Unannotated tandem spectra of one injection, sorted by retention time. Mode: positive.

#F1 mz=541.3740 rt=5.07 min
strong (>30%): 341.245 228.159 114.091
medium (5-30%): 523.387 340.260 342.247 524.366 410.301 184.133 227.175 245.189 358.274 297.218 323.232 209.167 229.162 411.286
weak (<5%): 505.367

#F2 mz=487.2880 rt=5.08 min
strong (>30%): 293.212 155.107 139.114
medium (5-30%): 311.222 275.202 294.216 177.100 165.128 195.139 151.114 156.112
weak (<5%): 112.110 312.226 177.131 273.102

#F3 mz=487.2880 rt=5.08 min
strong (>30%): 293.213 155.107 139.113
medium (5-30%): 177.100 294.217 135.082 275.200 112.115 273.096 311.221 160.073 195.140 165.126 114.090 177.130
weak (<5%): 151.111 275.213 156.110

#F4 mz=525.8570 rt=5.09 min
strong (>30%): 114.092 381.297 228.161 324.756 210.148
medium (5-30%): 268.215 453.345 381.803 331.749 341.253 340.256 209.165 454.327 396.800 227.175 112.113 326.286 341.238

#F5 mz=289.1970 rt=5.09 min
strong (>30%): 207.150 125.071
medium (5-30%): 208.137 208.153 208.166 180.134 126.065 272.201 114.090
weak (<5%): 148.112 180.144 190.106 107.063 162.094 98.057

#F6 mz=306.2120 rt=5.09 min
strong (>30%): 91.055 214.180
medium (5-30%): 214.190 225.159 143.085 207.152 306.214 112.114

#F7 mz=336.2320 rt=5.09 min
strong (>30%): 318.255 112.113
medium (5-30%): 236.177 319.260 319.240 237.160 209.166 254.121
weak (<5%): 255.163 236.185 219.153 255.124 126.129

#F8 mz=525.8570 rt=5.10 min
strong (>30%): 114.091 324.760 210.150 228.162 268.215 381.298 227.178 341.245
medium (5-30%): 454.330 389.810 340.254 453.342 396.804 397.305 435.334 333.270 322.246 341.257

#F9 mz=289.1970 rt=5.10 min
strong (>30%): 207.151 208.138 125.072
medium (5-30%): 208.160 180.142 109.043 289.199 207.112 272.201 208.174 126.066 146.106 98.064
weak (<5%): 146.061 120.084 175.064 207.129 161.109

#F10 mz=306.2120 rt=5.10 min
strong (>30%): 91.054 214.181
medium (5-30%): 225.161 112.114 225.168 92.057 179.150 125.076 215.188 114.090 225.097 224.173 83.090
weak (<5%): 179.158 306.216 224.153 134.096 124.077

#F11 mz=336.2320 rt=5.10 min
strong (>30%): 318.253 112.113 237.162 219.150 318.265 319.249
medium (5-30%): 255.170 255.115 236.178 114.092 319.268 255.078 318.222 254.123 81.048 109.077 100.111 226.147

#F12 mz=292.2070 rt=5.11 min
strong (>30%): 210.161 165.140 83.060
medium (5-30%): 128.082 193.135 211.146 83.067 211.170

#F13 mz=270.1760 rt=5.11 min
strong (>30%): 189.104 114.093 74.025 156.099
medium (5-30%): 156.109 83.085 97.102 142.124 99.083 112.116 115.117 188.107 213.203 126.129 211.159 55.054 113.039 157.110

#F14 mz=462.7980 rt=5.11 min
strong (>30%): 210.152 114.091 112.114 405.211 207.067 268.213 204.981 209.167
medium (5-30%): 206.022 211.158 453.343 429.051 147.050 196.136 112.121 206.036 333.200 212.176

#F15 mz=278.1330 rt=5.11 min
strong (>30%): 196.088 201.048
medium (5-30%): 197.089 197.130 114.091

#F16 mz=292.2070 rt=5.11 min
strong (>30%): 210.161 165.138 83.061
medium (5-30%): 193.136 128.081 211.162 211.146 211.003 275.217 166.150
weak (<5%): 112.113 154.124 100.111 83.088

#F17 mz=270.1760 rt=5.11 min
strong (>30%): 189.105 114.093
medium (5-30%): 156.099 156.108 115.108 196.173 114.085 99.082 100.117 178.154 188.104 225.090 212.141 83.088 71.081 100.110 188.115 74.025

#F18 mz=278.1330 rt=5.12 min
strong (>30%): 201.047 196.087
medium (5-30%): 197.130 114.093 197.091 197.166 169.078
weak (<5%): 195.148

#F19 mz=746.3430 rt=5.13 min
strong (>30%): 746.351
medium (5-30%): 156.077 376.162 728.341
weak (<5%): 729.345 110.072 521.215 377.165 402.141

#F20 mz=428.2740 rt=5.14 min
strong (>30%): 210.150 266.213
medium (5-30%): 114.091 166.122 227.175 100.114 228.161 301.248 211.151 283.240 112.112 284.220 209.170 265.227 111.048 228.180 182.152 410.306

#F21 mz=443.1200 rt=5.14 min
strong (>30%): 204.982 207.067 149.024
medium (5-30%): 235.042 206.021 352.998 197.018 411.041 112.110 168.003 235.051 114.095 429.056 265.107 177.003 167.994 263.024 264.063

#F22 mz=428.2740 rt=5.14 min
strong (>30%): 210.150 266.212 166.123
medium (5-30%): 301.248 114.093 227.176 228.159 284.223 100.112 428.277 393.276 234.115 267.215 211.152 182.154 410.302 283.239 100.118

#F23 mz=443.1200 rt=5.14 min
strong (>30%): 204.981 207.065 149.024 206.025 167.997 235.045
medium (5-30%): 281.036 429.049 263.024 197.015 177.003 352.988 112.112 353.003 114.091 411.038 265.105 112.118

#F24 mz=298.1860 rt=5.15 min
strong (>30%): 216.139 122.097 123.093 201.115
medium (5-30%): 217.139 283.194 199.088 107.074
weak (<5%): 157.076

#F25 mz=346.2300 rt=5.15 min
strong (>30%): 155.108 60.045 109.102
medium (5-30%): 196.134 149.024 142.121 139.113 112.114 114.089 125.101 156.112 99.080 207.062 214.146 265.157 288.146 160.131 114.099

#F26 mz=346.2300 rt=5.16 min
strong (>30%): 155.108 60.045 109.101
medium (5-30%): 196.136 125.097 142.123 109.108 114.094 119.088 160.133 149.027 99.084 264.167 139.110 156.110 265.152 112.112 100.115

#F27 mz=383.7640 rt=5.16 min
strong (>30%): 114.092 184.074
medium (5-30%): 104.109 112.114 155.130 196.171 213.198 326.281 228.163 100.112 166.124 366.255 212.174 209.162 96.084 227.179 182.156
weak (<5%): 148.125

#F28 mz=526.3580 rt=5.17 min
strong (>30%): 210.151 114.094 381.303
medium (5-30%): 324.760 268.212 388.791 268.717 228.159 445.324 341.243 209.170 454.343 332.249 381.805 112.112 268.233 114.087 435.330

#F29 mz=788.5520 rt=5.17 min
strong (>30%): 788.562
weak (<5%): 771.357 770.353

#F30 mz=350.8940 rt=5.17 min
strong (>30%): 114.092 112.113 100.113 141.114 196.177 83.089
medium (5-30%): 213.200 148.124 182.155 209.164 210.147 326.282 199.182 269.189 227.177 149.022 285.260 210.157

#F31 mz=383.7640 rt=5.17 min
strong (>30%): 114.092 184.075
medium (5-30%): 196.170 210.151 104.108 112.114 213.199 100.113 209.166 227.178 115.095 148.124 212.178 326.286 166.123 155.130 182.158 209.175

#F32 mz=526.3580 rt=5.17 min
strong (>30%): 210.151 268.214 114.091
medium (5-30%): 337.215 324.756 336.230 211.161 444.834 268.712 228.166 332.246 453.838 114.099 112.116 227.178 228.153 211.153 209.167

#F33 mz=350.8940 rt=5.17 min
strong (>30%): 112.114 114.092 210.148 182.154 141.114
medium (5-30%): 100.112 326.282 149.026 148.123 121.104 196.167 209.167 111.042 251.176 269.186 100.117 269.138 270.199

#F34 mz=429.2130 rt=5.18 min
strong (>30%): 234.113 173.096
medium (5-30%): 102.092 411.228 235.118 161.097 412.232 84.082
weak (<5%): 147.082

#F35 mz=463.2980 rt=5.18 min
strong (>30%): 391.232 405.213 112.114 114.093 303.144

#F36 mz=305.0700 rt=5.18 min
strong (>30%): 223.152 119.086
medium (5-30%): 166.088 114.091 167.087 224.158 223.164 189.005 223.182 123.054 141.068 206.147 205.135 96.068 222.148 100.112 222.159 106.071

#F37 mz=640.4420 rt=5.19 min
strong (>30%): 622.456 623.451
medium (5-30%): 410.307 523.390 241.161 624.454 300.265 114.096 605.432 323.204 196.132 400.324 214.152 422.309 526.436 114.091 416.831 510.365

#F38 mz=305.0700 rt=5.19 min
strong (>30%): 223.153 119.088
medium (5-30%): 222.149 166.090 189.007 167.091 288.209 224.153 205.130 100.112 123.054 175.081 223.182 260.177 121.072 96.081 178.158 107.050

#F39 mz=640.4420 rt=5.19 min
strong (>30%): 622.455 623.450
medium (5-30%): 410.308 393.284 604.445 605.445 624.447 410.292 523.382 524.378 266.215 283.239 411.291 112.109 392.289
weak (<5%): 196.133 422.298 300.272

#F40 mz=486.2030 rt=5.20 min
strong (>30%): 469.209
medium (5-30%): 470.212 234.114 426.207
weak (<5%): 293.211

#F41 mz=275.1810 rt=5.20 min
strong (>30%): 111.056 193.134
medium (5-30%): 93.045

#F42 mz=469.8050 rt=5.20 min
strong (>30%): 114.091 210.151 228.161
medium (5-30%): 268.213 268.720 324.752 341.243 322.253 325.258 276.727 227.177 212.171 112.114 435.333 436.327 196.173 268.223 209.165

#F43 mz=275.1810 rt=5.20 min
strong (>30%): 111.056 193.134
medium (5-30%): 93.045

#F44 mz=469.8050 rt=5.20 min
strong (>30%): 114.092 210.149 324.756 268.214
medium (5-30%): 228.159 439.367 325.259 112.113 100.113 196.171 322.253 228.170 212.173 209.166 326.281 268.714 213.197 341.248

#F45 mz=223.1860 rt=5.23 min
strong (>30%): 141.139 142.136
medium (5-30%): 83.087 209.121 141.150 208.113 59.063 59.058 209.099 95.088
weak (<5%): 138.098 149.121

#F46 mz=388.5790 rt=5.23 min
strong (>30%): 114.092 331.173 259.152
medium (5-30%): 112.113 213.197 196.169 210.150 326.289 96.083 209.165 148.121 100.115 226.196 182.157 228.160 326.274 212.178 115.096

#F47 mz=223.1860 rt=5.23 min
strong (>30%): 142.133 141.145 141.136 209.121 208.112
medium (5-30%): 142.143 83.085 83.092 60.054 95.087 93.073 59.064 105.079 100.114 165.071 149.130 126.093 79.052

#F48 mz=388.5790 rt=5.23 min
strong (>30%): 114.092 259.154 331.171
medium (5-30%): 210.150 326.283 331.184 148.123 213.198 196.174 182.156 100.112 228.160 213.210 209.165 227.176 112.111 155.133 96.080

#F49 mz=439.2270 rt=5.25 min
strong (>30%): 114.092 112.112 89.060
medium (5-30%): 133.086 157.051 227.174 209.170 340.263 228.166 210.149 422.312 196.171 177.113 220.186 144.074 99.010 221.135 309.253

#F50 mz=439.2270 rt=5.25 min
strong (>30%): 114.092 112.114 133.086 89.062
medium (5-30%): 157.050 144.075 112.107 177.117 228.161 209.168 227.173 89.058 309.254 182.152 210.115 149.028 210.147 340.156

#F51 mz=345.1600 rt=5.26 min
strong (>30%): 273.169
medium (5-30%): 285.169
weak (<5%): 274.178 255.156

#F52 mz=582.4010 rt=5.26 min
strong (>30%): 114.092 510.383 228.162 324.758 341.244 210.153 573.918 453.341 438.344 454.353 510.882 453.841 381.300 573.421 388.289 501.372 444.828 227.176

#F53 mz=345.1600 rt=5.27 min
strong (>30%): 273.168
medium (5-30%): 285.170 274.172
weak (<5%): 112.113

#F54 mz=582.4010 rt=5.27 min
strong (>30%): 510.381 210.152 114.092 510.883 454.338 324.756 501.377 341.242 228.161 381.298 573.924 210.144 437.842 501.876 340.263 517.376 337.215 388.290

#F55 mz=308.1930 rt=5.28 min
strong (>30%): 290.212
medium (5-30%): 291.215 262.218 179.130

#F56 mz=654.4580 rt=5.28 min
strong (>30%): 636.471 637.464 341.246
medium (5-30%): 454.331 523.388 228.163 114.094 227.176 413.344 509.411 524.372 453.346 471.361 410.308 340.258 397.317 524.405
weak (<5%): 618.461

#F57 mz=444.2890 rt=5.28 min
strong (>30%): 147.101 89.060 103.075 133.083 133.092 232.063
medium (5-30%): 89.067 114.091 112.117 139.113 161.118 112.111 59.051 307.106 101.060 210.147 315.207 103.085

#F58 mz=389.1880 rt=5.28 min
strong (>30%): 331.175 259.153 114.093 273.131
medium (5-30%): 215.091 209.165 210.150 213.196 112.113 100.112 290.178 332.171 226.193 196.179 182.157 307.165 308.143 201.107

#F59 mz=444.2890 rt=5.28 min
strong (>30%): 89.061 147.102 133.087 103.074
medium (5-30%): 112.113 103.081 101.059 232.063 210.152 220.192 87.043 114.091 100.114 205.143 307.102 214.156 149.024 426.277

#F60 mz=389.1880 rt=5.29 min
strong (>30%): 331.175 259.154 273.133 114.093
medium (5-30%): 112.112 290.177 210.149 327.287 229.105 332.183 148.120 227.179 115.097 307.110 182.156 100.118 213.198 307.203

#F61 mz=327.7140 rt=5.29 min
strong (>30%): 114.092
medium (5-30%): 170.154 196.171 227.176 96.083 138.130 213.197 100.111 148.122
weak (<5%): 209.166 184.176

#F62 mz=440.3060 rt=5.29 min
strong (>30%): 114.092
medium (5-30%): 268.216 210.152 209.167 112.111 220.183 228.161 227.175 297.254 309.260 196.170 155.132 268.719 100.113 212.181 276.728 341.243 157.050

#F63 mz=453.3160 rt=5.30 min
strong (>30%): 333.271 389.809 112.112 114.092 276.726 390.311 220.187 326.284 210.148 196.171 100.113 268.216 209.168 333.779 213.198
medium (5-30%): 439.369 277.229 390.325

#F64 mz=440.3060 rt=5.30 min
strong (>30%): 114.092 268.216
medium (5-30%): 114.098 112.113 210.147 268.716 227.176 100.113 220.186 196.171 213.198 166.124 209.167 326.278 228.160 297.254 340.261 198.150

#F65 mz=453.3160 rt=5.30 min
strong (>30%): 389.814 114.092 333.265 220.186 112.112 196.174 276.731 390.312 210.149 209.164 100.113 341.785 324.756
medium (5-30%): 213.195 333.773 112.120 343.316 326.277

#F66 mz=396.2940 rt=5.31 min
strong (>30%): 378.312 213.196
medium (5-30%): 100.113 379.315 196.171 265.228 114.092 282.254 166.123 279.208
weak (<5%): 266.215

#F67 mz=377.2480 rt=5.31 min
strong (>30%): 114.093 100.113 213.197 282.254 196.171 100.076 166.122
medium (5-30%): 210.150 112.113 138.129 377.243 165.138 266.214 265.222 265.238 166.132 209.167 227.175

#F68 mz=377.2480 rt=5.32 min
strong (>30%): 114.092 213.196 100.112 282.255 196.169 166.125 100.075
medium (5-30%): 210.149 138.129 112.110 209.167 266.213 165.137 100.083 296.132 265.227 227.175 83.090

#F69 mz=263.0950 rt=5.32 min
strong (>30%): 163.123 181.134 154.120
medium (5-30%): 112.118 162.091 134.095 105.068 144.087 151.132 107.092 181.149 163.133 151.122 132.086 156.071 233.098 236.146 107.060

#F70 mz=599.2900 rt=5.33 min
strong (>30%): 277.155 120.081 142.087
medium (5-30%): 146.061 184.074 261.161 278.157 599.289 418.234
weak (<5%): 121.086

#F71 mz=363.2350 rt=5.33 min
strong (>30%): 281.188 199.111 114.093
medium (5-30%): 112.111 126.129 199.103 209.201 254.228 149.023 151.125 100.115 237.197 305.104 138.095 336.296 282.153 282.196 346.278

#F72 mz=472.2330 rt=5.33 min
strong (>30%): 146.066 112.114 146.057

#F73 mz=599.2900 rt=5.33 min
strong (>30%): 120.082 277.155 142.087
medium (5-30%): 261.161 184.074 146.060 418.233 278.156 231.152
weak (<5%): 121.084

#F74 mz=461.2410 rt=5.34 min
strong (>30%): 461.239 89.061 133.086 112.114 144.074 114.090 177.113
medium (5-30%): 144.085 166.089 210.152 188.095 112.107 100.113 177.123 416.797 126.128 429.821 444.241

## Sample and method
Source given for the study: cover crops
Study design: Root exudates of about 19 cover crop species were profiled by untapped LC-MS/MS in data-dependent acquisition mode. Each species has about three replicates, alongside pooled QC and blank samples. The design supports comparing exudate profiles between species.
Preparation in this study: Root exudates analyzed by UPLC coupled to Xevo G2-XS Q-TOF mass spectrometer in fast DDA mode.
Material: root exudate
Dataset: CoverCrop RootExudates LCMS/MS DDA
Tags: cover crops
